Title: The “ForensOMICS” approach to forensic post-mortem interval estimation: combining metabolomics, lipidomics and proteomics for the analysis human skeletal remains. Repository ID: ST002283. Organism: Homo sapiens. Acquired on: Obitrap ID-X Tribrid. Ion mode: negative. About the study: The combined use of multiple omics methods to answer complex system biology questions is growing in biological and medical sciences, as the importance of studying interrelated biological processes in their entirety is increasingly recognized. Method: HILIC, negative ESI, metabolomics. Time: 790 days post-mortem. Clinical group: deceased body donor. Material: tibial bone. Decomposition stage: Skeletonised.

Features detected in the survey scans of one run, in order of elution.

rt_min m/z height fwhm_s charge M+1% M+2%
8.66 578.866 7.0e4 63 - - -
8.66 531.881 2.4e4 40 - - -
8.67 885.627 8.8e4 5 1 61 -
8.67 792.470 3.4e4 5 1 73 -
8.67 771.611 2.8e4 4 - - -
8.67 494.833 2.6e4 37 - - -
8.68 668.464 8.7e4 5 1 52 31
8.68 695.482 5.4e4 5 1 49 -
8.68 953.614 3.8e4 5 - - -
8.68 499.414 2.6e4 5 - - -
8.68 598.852 2.4e4 18 - - -
8.68 398.884 2.3e4 60 - - -
8.69 1152.757 5.4e4 5 1 73 -
8.69 452.860 2.8e4 15 - - -
8.70 678.557 1.0e5 11 - - -
8.70 679.560 8.8e4 12 1 63 -
8.70 702.807 3.8e4 50 - - -
8.71 634.820 5.0e4 20 - - -
8.71 432.863 3.2e4 53 - - -
8.71 991.635 2.9e4 8 - - -
8.71 888.675 2.8e4 3 - - -
8.71 632.347 2.5e4 34 - - -
8.71 790.476 2.5e4 27 - - -
8.71 566.901 2.4e4 59 - - -
8.72 797.398 4.5e4 8 - - -
8.72 873.665 2.9e4 6 - - -
8.72 607.325 2.8e4 22 - - -
8.73 670.596 6.6e4 5 1 46 -
8.73 659.520 6.1e4 5 1 34 -
8.73 733.587 6.0e4 7 - - -
8.74 784.586 7.7e4 5 1 55 -
8.74 919.597 6.1e4 15 - - -
8.74 798.423 5.7e4 39 - - -
8.74 845.663 5.4e4 5 - - -
8.74 727.507 3.9e4 5 - - -
8.74 923.807 3.3e4 4 - - -
8.74 924.810 3.3e4 3 - - -
8.74 862.655 2.6e4 9 - - -
8.74 723.590 2.6e4 10 - - -
8.74 979.628 2.4e4 7 - - -
